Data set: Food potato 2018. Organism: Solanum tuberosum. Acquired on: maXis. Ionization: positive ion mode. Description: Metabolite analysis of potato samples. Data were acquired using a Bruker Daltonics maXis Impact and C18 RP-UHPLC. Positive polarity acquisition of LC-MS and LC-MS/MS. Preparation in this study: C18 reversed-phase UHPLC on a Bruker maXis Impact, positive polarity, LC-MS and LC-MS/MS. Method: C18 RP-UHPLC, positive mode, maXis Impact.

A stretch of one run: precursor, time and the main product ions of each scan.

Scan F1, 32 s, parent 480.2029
over 40%: 120.080; 166.086
10 to 40%: 167.086; 149.057
up to 10%: 131.049; 121.081; 337.108

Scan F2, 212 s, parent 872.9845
over 40%: 872.987
10 to 40%: 129.102; 766.409; 799.455; 147.075; 736.406; 864.477; 456.287
up to 10%: 185.162; 502.307; 766.900; 276.169; 130.049; 799.944

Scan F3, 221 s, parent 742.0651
over 40%: 472.290; 742.065
10 to 40%: 473.291; 300.119; 425.241; 454.196; 472.207
up to 10%: 704.370; 183.148; 704.031; 274.104; 371.157; 567.273; 585.282

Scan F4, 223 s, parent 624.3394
over 40%: 622.029
10 to 40%: 540.006
up to 10%: 477.989; 558.017; 475.993; 393.970; 455.987; 415.972; 541.008; 413.978; 351.960; 331.951

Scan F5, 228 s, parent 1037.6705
over 40%: 249.098; 435.162; 221.105; 320.137
10 to 40%: 1037.669; 159.091; 436.166; 250.099; 110.071
up to 10%: 222.107; 175.107; 120.081; 1019.158; 233.122

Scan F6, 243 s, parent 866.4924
over 40%: 866.488

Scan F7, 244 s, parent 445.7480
over 40%: 445.747; 398.340
10 to 40%: 399.349
up to 10%: 71.051

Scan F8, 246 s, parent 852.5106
over 40%: 852.511
up to 10%: 850.495

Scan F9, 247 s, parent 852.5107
over 40%: 852.511

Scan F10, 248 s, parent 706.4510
over 40%: 706.450
10 to 40%: 644.009
up to 10%: 136.075

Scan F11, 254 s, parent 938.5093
over 40%: 938.510
up to 10%: 894.522; 895.525; 896.526; 398.347

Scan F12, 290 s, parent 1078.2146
over 40%: 116.071; 229.154
10 to 40%: 120.080; 136.075; 1078.217; 86.098; 187.143
up to 10%: 117.072; 230.155; 70.067; 237.123; 129.096; 215.134; 143.117

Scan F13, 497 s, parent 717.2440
over 40%: 659.289; 717.249
10 to 40%: 660.291; 80.949
up to 10%: 661.301; 666.288; 665.292

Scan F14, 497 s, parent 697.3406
over 40%: 659.288
10 to 40%: 660.291; 581.243; 637.307
up to 10%: 638.311; 525.185; 582.249; 393.089; 677.301; 661.294; 337.026; 526.187

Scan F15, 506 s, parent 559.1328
over 40%: 559.133
up to 10%: 559.420

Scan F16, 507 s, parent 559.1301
over 40%: 559.130
up to 10%: 559.415

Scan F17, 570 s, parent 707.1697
over 40%: 707.167
up to 10%: 355.067; 225.052; 224.066; 299.064; 371.101; 223.067

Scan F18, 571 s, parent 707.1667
over 40%: 707.168
up to 10%: 361.028; 184.887

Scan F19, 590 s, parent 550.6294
over 40%: 550.629
up to 10%: 184.890

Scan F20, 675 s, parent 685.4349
over 40%: 685.435
up to 10%: 158.966; 226.952

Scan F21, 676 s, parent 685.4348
over 40%: 685.436
up to 10%: 158.963; 216.924; 226.949

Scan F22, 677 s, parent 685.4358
over 40%: 685.436
up to 10%: 226.950; 158.962; 216.921
